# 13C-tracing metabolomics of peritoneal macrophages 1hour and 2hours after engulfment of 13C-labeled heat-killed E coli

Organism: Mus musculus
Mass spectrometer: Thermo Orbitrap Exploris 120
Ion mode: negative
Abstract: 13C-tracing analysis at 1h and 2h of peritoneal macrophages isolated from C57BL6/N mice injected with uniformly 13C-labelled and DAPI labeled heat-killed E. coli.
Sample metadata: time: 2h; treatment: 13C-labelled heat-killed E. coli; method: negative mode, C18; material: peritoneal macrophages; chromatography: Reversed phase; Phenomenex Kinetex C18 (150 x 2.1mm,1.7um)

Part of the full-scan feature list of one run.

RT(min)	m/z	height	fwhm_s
1.72	243.171	7.7e5	2
1.74	261.134	6.8e5	1
1.75	168.989	1.1e6	2
1.76	171.103	1.1e6	2
1.76	103.040	8.0e5	2
1.77	221.082	2.4e6	1
1.78	215.129	1.4e6	2
1.79	241.073	7.1e5	3
1.79	112.986	9.9e5	10
1.80	248.080	7.3e6	2
1.80	145.963	1.5e6	12
1.80	447.187	1.4e6	2
1.80	497.167	1.2e6	2
1.80	353.032	9.1e5	4
1.80	249.078	6.7e5	2
1.81	299.044	2.7e6	5
1.81	185.118	7.0e5	5
1.81	251.096	1.2e6	2
1.82	112.986	1.0e6	2
1.83	286.087	1.2e6	6
1.83	187.134	1.0e6	2
1.83	228.161	8.8e5	2
1.83	221.067	8.7e5	6
1.83	149.061	7.4e5	2
1.83	443.142	8.7e5	5
1.83	127.001	6.7e5	12
1.84	239.078	2.9e7	6
1.84	285.083	1.7e7	6
1.84	275.054	8.4e6	6
1.84	299.099	5.7e6	6
1.84	240.077	2.9e6	6
1.84	286.083	1.5e6	6
1.84	287.080	1.2e6	6
1.84	276.054	8.2e5	6
1.84	533.224	2.8e6	2
1.85	112.986	1.3e6	4
1.85	339.003	9.5e5	5
1.85	145.963	1.4e6	1
1.87	242.176	1.6e7	2
1.87	412.966	8.6e5	1
1.87	116.929	4.7e6	5
1.87	315.181	8.1e5	2
1.87	619.261	1.8e6	2
1.88	237.098	1.2e6	9
1.88	283.104	1.0e6	9
1.88	345.050	8.8e5	9
1.88	201.150	6.8e5	2
1.89	221.121	7.3e6	6
1.90	253.145	8.1e5	2
1.90	243.160	2.4e6	2
1.90	207.106	2.3e6	6
1.91	145.963	1.5e6	6
1.91	705.298	1.1e6	2
1.91	112.986	8.2e5	14
1.92	161.100	7.7e5	9
1.92	221.121	7.5e6	5
1.92	277.184	2.5e6	2
1.92	619.289	1.1e6	2
1.93	116.929	4.9e6	3
1.93	207.106	2.2e6	4
1.93	297.153	9.7e6	2
1.94	265.148	9.2e6	2
1.94	215.165	1.7e6	2
1.94	791.334	8.1e5	2
1.95	291.200	1.6e6	3
1.95	213.150	3.9e6	2
1.95	555.273	1.3e6	2
1.95	199.134	6.7e5	2
1.96	211.127	1.1e6	9
1.96	311.169	2.8e7	2
1.96	279.164	1.0e6	2
1.97	293.176	6.3e6	2
1.97	145.963	1.5e6	2
1.97	309.174	3.2e6	2
1.99	353.200	3.7e6	2
1.99	145.963	1.4e6	1
1.99	325.184	2.7e7	2
1.99	421.227	7.2e5	1
2.00	509.289	3.4e6	1
2.00	293.179	2.1e6	1
2.00	397.227	1.2e6	1
2.00	277.145	1.1e6	2
2.00	229.181	6.7e5	2
2.00	559.304	6.7e5	1
2.01	441.253	7.4e5	1
2.01	116.929	4.6e6	10
2.01	365.088	1.7e6	4
2.02	339.200	1.5e7	2
2.02	351.073	1.9e6	3
2.02	599.320	3.3e6	1
2.02	145.963	1.6e6	2
2.02	524.299	1.5e6	2
2.02	143.108	1.2e6	2
2.03	473.283	1.3e6	1
2.03	337.206	1.1e6	2
2.04	239.060	3.7e6	2
2.04	223.028	1.4e6	1
2.05	417.211	1.2e6	2
2.05	381.232	8.3e5	2
2.05	145.963	1.6e6	1
2.07	243.197	1.4e6	2
2.07	239.129	1.2e6	2
2.07	911.461	9.9e5	2
2.07	945.510	7.6e5	7
2.08	903.463	1.0e6	2
2.09	958.518	1.0e6	8
2.09	227.165	8.1e5	2
2.09	285.207	7.6e5	2
2.09	804.576	7.5e5	13
2.10	157.123	7.7e6	1
2.10	960.529	1.5e6	8
2.10	383.175	9.2e5	13
2.11	473.218	5.3e6	2
2.11	459.203	3.2e6	2
2.11	487.419	2.3e6	2
2.11	449.174	1.1e6	3
2.11	463.328	6.7e5	2
2.12	357.123	1.3e6	14
2.12	446.170	9.4e5	14
2.12	367.161	7.0e5	12
2.12	211.134	3.3e6	2
2.12	960.027	2.7e6	8
2.12	255.197	2.4e6	2
2.13	116.929	4.4e6	2
2.14	959.525	2.5e6	9
2.14	313.239	1.2e6	2
2.15	419.151	5.7e6	18
2.15	365.164	5.5e6	15
2.15	134.895	4.9e6	2
2.15	429.180	1.6e6	15
2.15	500.278	1.1e6	2
2.15	412.171	8.5e5	9
2.16	269.212	7.5e5	2
2.16	443.196	7.5e5	11
2.17	315.254	1.3e7	2
2.17	116.929	4.6e6	1
2.17	351.230	2.1e6	2
2.17	428.874	8.3e5	1
2.17	257.176	2.0e7	1
2.17	587.471	3.8e6	1
2.17	563.381	1.6e6	1
2.18	377.299	2.8e6	16
2.18	255.233	9.8e5	20
2.18	465.305	2.4e6	2
2.19	313.079	2.7e6	1
2.19	403.289	1.2e6	12
2.19	391.289	8.7e5	14
2.19	134.895	9.1e6	3
2.19	375.293	1.2e8	17
2.19	351.203	4.2e7	12
2.19	411.170	5.9e6	12
2.19	520.394	4.8e6	12
2.19	352.202	1.9e6	12
2.19	347.262	1.4e6	15
2.19	579.358	1.3e6	12
2.20	171.139	1.4e7	2
2.20	501.435	4.2e6	2
2.20	449.295	2.2e6	11
2.20	306.197	1.4e6	12
2.20	477.344	1.3e6	2
2.20	687.579	8.5e5	12
2.20	611.402	7.6e5	7
2.20	413.166	6.7e5	9
2.21	283.264	7.8e5	22
2.22	271.228	3.5e6	2
2.22	361.278	2.1e6	16
2.22	486.352	7.1e5	3
2.23	519.391	1.6e7	12
2.23	327.254	1.2e6	2
2.23	533.406	9.8e6	19
2.23	467.287	9.1e6	23
2.23	473.385	1.4e6	15
2.23	313.239	9.6e5	2
2.24	389.309	1.7e8	22
2.24	365.219	2.2e7	14
2.24	305.197	2.1e7	13
2.24	453.271	8.6e6	20
2.24	425.185	3.3e6	14
2.24	407.265	2.5e6	21
2.24	470.261	1.5e6	21
2.24	521.387	8.9e5	11
2.24	597.368	6.6e5	9
2.24	116.929	1.3e7	2
2.24	865.503	1.2e7	2
2.24	392.309	1.3e6	21
2.24	451.292	1.1e6	13
2.24	593.373	1.0e6	22
2.24	269.212	1.0e6	4
2.24	403.325	8.3e5	10
2.24	377.290	4.1e6	15
2.24	375.278	8.6e5	9
2.26	391.306	5.8e6	20
2.26	838.560	2.4e6	9
2.26	604.462	2.2e6	2
2.26	810.529	1.6e6	19
2.26	760.513	8.9e5	8
2.26	841.502	1.4e7	1
2.26	366.222	2.6e6	7
2.26	791.487	2.4e6	1
2.26	736.518	1.1e6	1
2.27	202.079	3.7e6	34
2.27	158.939	1.7e6	3
2.27	117.929	2.7e6	3
2.27	145.963	2.0e6	30
2.28	533.352	1.2e6	11
2.28	417.341	9.2e5	17
2.28	701.594	7.4e5	9
2.28	762.508	7.0e5	9
2.28	817.503	3.1e7	1
2.28	116.929	2.5e7	3
2.28	90.834	1.3e6	1
2.28	515.450	6.9e5	2
2.29	185.155	1.3e6	2
2.29	618.477	1.8e6	2
2.29	297.244	1.1e6	2
2.30	867.518	1.2e7	1
2.30	767.487	1.0e6	2
2.30	788.545	4.7e6	10
2.30	786.529	2.8e6	16
2.30	881.519	1.3e6	2
2.30	329.288	1.1e6	13
2.30	574.451	1.1e6	2
2.30	389.326	8.9e5	5
2.30	836.545	7.1e5	9
2.30	379.244	7.0e5	11
2.32	793.503	1.2e7	1
2.32	789.548	2.0e6	12
2.32	839.564	1.3e6	9
2.32	787.533	1.2e6	9
2.32	812.545	9.7e5	8
2.32	248.080	7.8e5	12
2.32	835.533	6.8e5	7
2.32	117.929	3.7e6	3
2.32	743.487	2.2e6	1
2.32	114.934	1.8e6	5
2.32	165.041	1.3e6	1
2.32	473.349	1.1e6	3
2.33	843.518	6.2e6	3
2.33	397.255	1.3e6	18
2.33	869.534	1.3e7	2
2.34	341.174	2.9e7	15
2.34	443.242	2.2e7	33
2.34	769.503	1.2e7	1
2.34	881.519	2.1e6	2
2.34	367.269	1.0e6	8
2.34	811.532	9.3e5	12
2.34	429.214	8.8e5	5
2.34	525.201	8.5e5	4
2.34	563.249	6.8e5	13
2.35	445.239	9.3e6	20
2.35	907.534	9.4e5	2
2.36	588.467	1.4e6	2
2.36	91.058	1.1e6	1
2.36	126.965	7.2e5	54
2.36	381.260	7.6e5	23
2.37	117.929	4.5e6	4
2.37	311.169	2.1e6	36
2.37	91.170	2.0e6	1
2.37	819.518	8.9e7	1
2.37	845.534	6.3e6	2
2.37	91.058	4.5e6	1
2.37	847.540	1.2e6	2
2.37	297.153	9.1e5	23
2.37	764.550	8.8e5	2
2.37	389.323	6.8e5	8
2.37	114.934	2.0e6	3
2.37	871.548	1.8e6	1
2.37	205.160	1.3e6	2
2.38	857.519	1.5e7	2
2.38	873.574	6.9e5	1
2.38	846.537	3.4e6	2
2.38	199.170	2.1e6	1
2.39	529.466	1.9e6	2
2.39	883.534	1.7e7	2
2.41	795.518	3.5e7	1
2.41	88.391	1.6e6	1
2.41	342.173	1.3e6	14
2.41	339.200	1.0e6	26
2.41	271.228	9.5e5	2
2.41	871.550	3.4e6	1
2.41	325.184	2.0e6	35
2.41	265.148	1.1e6	39
2.42	821.534	1.6e7	2
2.42	833.518	2.7e6	2
2.42	117.929	4.5e6	3
2.43	444.246	5.1e6	20
2.43	859.534	5.1e6	2
2.43	158.939	4.6e6	8
2.43	436.283	2.1e6	3
2.43	401.141	1.8e6	17
2.43	367.270	1.2e6	6
2.43	403.138	8.6e5	15
2.43	745.503	7.9e6	2
2.44	847.549	1.6e6	2
2.44	769.503	1.5e6	2
2.45	771.518	5.1e7	1
2.45	85.836	9.8e5	1
2.45	871.534	8.2e5	2
2.45	871.443	7.0e5	1
2.46	843.539	1.4e6	2
2.46	821.534	1.9e7	1
2.46	367.269	1.3e6	3
2.46	91.282	7.5e5	1
2.46	116.929	4.2e7	1
2.46	869.555	4.9e6	2
2.46	114.934	2.2e6	2
2.46	118.927	1.3e6	19
2.47	873.565	1.2e6	1
2.48	136.892	4.8e6	7
2.48	909.550	2.4e6	2
2.48	367.269	1.4e6	6
2.49	83.025	8.0e5	2
2.49	797.534	7.0e6	2
2.50	462.299	7.1e5	4
2.50	515.282	8.8e5	49
2.51	911.565	1.5e6	2
2.51	213.186	6.8e5	2
2.51	413.246	1.5e6	1
2.51	116.929	4.1e7	4
2.51	441.263	3.4e6	39
2.51	446.243	1.7e6	19
2.51	848.553	7.6e5	4
2.51	337.234	7.4e5	28
2.52	769.502	2.1e6	2
2.53	158.939	5.6e6	5
2.54	823.550	1.6e7	2
2.54	776.575	7.5e5	2
2.54	98.506	1.3e6	1
2.54	795.518	1.0e6	2
2.55	885.549	8.7e7	2
2.55	117.929	5.6e6	3
2.55	98.395	4.4e6	2
2.55	116.929	4.4e7	1
2.55	158.939	5.8e6	2
2.55	389.247	1.1e6	1
2.56	327.233	5.3e6	2
2.56	911.565	2.1e6	2
2.56	363.210	1.8e6	2
2.56	849.564	1.1e6	2
2.56	657.528	8.4e5	2
2.56	719.487	9.2e5	2
2.57	116.929	4.2e7	2
2.57	134.895	1.4e7	1
2.57	835.534	2.4e6	3
2.57	114.934	2.3e6	4
2.57	83.025	1.3e6	1
2.58	158.939	5.8e6	1
2.58	136.892	5.5e6	5
2.59	134.895	2.1e7	2
2.59	589.336	2.0e6	84
2.59	485.271	1.9e6	70
2.59	536.381	1.2e6	63
2.60	365.265	9.9e7	57
2.60	116.929	4.6e7	3
2.60	747.519	6.5e6	2
2.60	159.939	8.7e5	17
2.60	393.296	8.4e5	76
2.60	745.503	2.2e6	2
2.60	85.949	1.2e6	1
2.61	136.892	6.7e6	2
2.61	135.895	2.6e6	5
2.62	773.533	5.9e7	2
2.62	134.895	1.9e7	1
2.62	861.550	6.7e6	5
2.62	85.949	3.0e6	1
2.62	771.518	2.8e6	2
2.62	86.060	1.1e6	1
2.62	871.570	7.9e5	3
2.62	873.459	7.2e5	2
2.62	136.892	6.5e6	2
2.62	145.963	1.9e6	4
2.63	897.586	8.0e5	3
2.64	118.927	1.4e6	5
2.64	227.202	3.2e6	2
2.64	557.497	1.7e6	2
2.64	114.934	2.4e6	4
2.64	367.270	1.2e6	2
2.65	303.233	1.4e7	2
2.65	339.210	2.5e6	2
2.65	633.529	2.2e6	2
2.65	799.549	4.6e6	2
2.67	136.892	7.3e6	3
2.67	132.900	1.3e6	20
2.67	158.939	6.4e6	4
2.67	202.079	3.0e6	19
2.68	329.249	1.9e6	2
2.68	253.217	1.5e6	3
2.68	530.302	8.4e5	9
2.68	583.513	6.8e5	3
2.69	117.929	4.5e6	2
2.69	887.565	3.5e6	3
2.69	136.892	6.4e6	1
2.69	590.338	7.4e5	43
2.70	441.278	1.0e6	2
2.70	116.929	4.4e7	1
2.70	871.570	9.0e5	2
2.71	116.929	4.6e7	2
2.71	135.895	2.7e6	2
2.72	114.934	2.6e6	6
2.72	513.366	8.1e5	78
